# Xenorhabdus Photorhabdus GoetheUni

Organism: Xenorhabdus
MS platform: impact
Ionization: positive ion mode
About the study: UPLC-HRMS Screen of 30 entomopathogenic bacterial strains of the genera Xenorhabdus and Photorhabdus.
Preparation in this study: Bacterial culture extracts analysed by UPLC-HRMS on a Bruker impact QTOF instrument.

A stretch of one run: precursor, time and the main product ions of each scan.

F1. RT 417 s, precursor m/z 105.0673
mz,intensity
105.068,100
103.052,89
95.048,29
102.045,21
96.058,8

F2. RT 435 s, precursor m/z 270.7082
mz,intensity
267.196,100
144.079,57
129.101,45
180.926,24
211.135,24
123.115,21
268.195,19
118.922,19
124.113,19
133.060,18
181.085,17
130.062,17
190.918,16
139.040,15
231.191,15
118.064,13
95.085,13
187.867,12
258.182,12
97.972,12
117.054,12
140.069,12
179.087,11
115.051,11
152.928,11
240.968,11
105.070,10
116.061,10

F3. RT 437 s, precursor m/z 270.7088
mz,intensity
118.064,100
130.064,86
157.075,73
267.196,49
129.100,45
144.080,40
99.077,33
158.059,31
175.085,16
128.105,14
172.170,12
95.083,10
181.086,10
100.074,10
111.090,10
158.080,9
211.135,9
99.005,9
234.222,9
98.021,9
105.069,9
175.150,9
227.152,9
169.088,9
130.087,8
165.127,8
236.206,8
122.037,8

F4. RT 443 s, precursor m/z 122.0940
mz,intensity
105.068,100
103.053,61
105.043,21
95.046,10
106.072,7
104.056,5
120.078,4
118.064,3
117.053,3
106.047,2
99.945,2
108.003,1
122.098,1
101.982,1
103.073,1
96.049,1

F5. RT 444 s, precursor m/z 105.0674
mz,intensity
103.052,100
105.069,40
95.047,39
102.045,6
96.053,4
97.922,2
102.944,1

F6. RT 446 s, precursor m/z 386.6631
mz,intensity
105.068,100
267.098,89
189.995,39
104.060,34
297.064,30
201.992,26
248.001,24
299.059,21
294.058,19
295.063,15
204.010,14
175.007,11
129.101,9
165.000,9
106.070,9
293.059,8
251.122,8
268.098,7
149.024,7
231.010,6
200.001,6
175.999,6
238.047,6
320.083,5
163.991,5
240.140,5
298.068,5
149.002,5

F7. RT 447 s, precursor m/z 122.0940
mz,intensity
105.068,100
103.053,74
105.042,46
95.047,21
106.073,18
119.089,7
109.942,7
98.985,7
108.085,6
116.971,6
104.054,4
105.100,2

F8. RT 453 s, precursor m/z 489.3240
mz,intensity
286.176,100
185.164,97
143.080,87
129.099,79
199.179,70
296.195,69
197.128,67
357.214,59
215.136,55
310.215,55
250.144,51
390.268,48
169.097,47
140.071,43
213.159,43
409.275,42
102.066,40
114.090,40
186.169,38
141.099,37
133.086,36
395.270,36
229.158,36
325.214,35
369.250,34
157.132,33
311.211,33
324.193,33

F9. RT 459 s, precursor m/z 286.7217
mz,intensity
172.984,100
95.084,22
186.999,14
267.062,13
174.979,8
171.976,8
198.999,7
173.986,6
105.068,5
210.999,5
122.095,5
129.101,5
285.073,3
143.956,3
268.066,2
185.991,2
186.123,2
277.718,2
147.112,2
96.086,2
117.976,2
188.003,2
188.995,1
269.058,1
200.001,1
144.989,1

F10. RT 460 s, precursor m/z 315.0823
mz,intensity
185.991,100
95.083,52
202.994,19
155.026,18
187.987,10
186.994,9
184.983,8
96.087,4
156.988,3
172.983,3
171.020,3
203.994,2
298.080,2
312.194,2
105.068,2
129.100,2
98.003,1
198.997,1
156.029,1
129.979,1
135.115,1
197.992,1
204.989,1
297.075,1
117.977,1

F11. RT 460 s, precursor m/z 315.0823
mz,intensity
185.991,100
95.084,56
155.026,26
202.994,23
184.984,11
187.988,10
186.995,9
172.983,3
156.988,3
204.990,3
96.087,2
129.977,2
203.997,2
297.074,2
181.997,2
279.064,1
117.977,1
143.956,1
267.059,1
197.993,1
156.028,1
298.078,1
211.001,1
199.000,1
129.099,1
125.015,1

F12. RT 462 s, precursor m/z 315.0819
mz,intensity
185.991,100
95.084,60
202.994,29
155.026,27
184.984,13
186.994,10
187.988,9
96.087,4
203.996,3
204.991,3
156.030,2
156.990,2
172.983,2
198.999,2
267.061,2
297.071,1
298.080,1
197.993,1
98.004,1
168.989,1
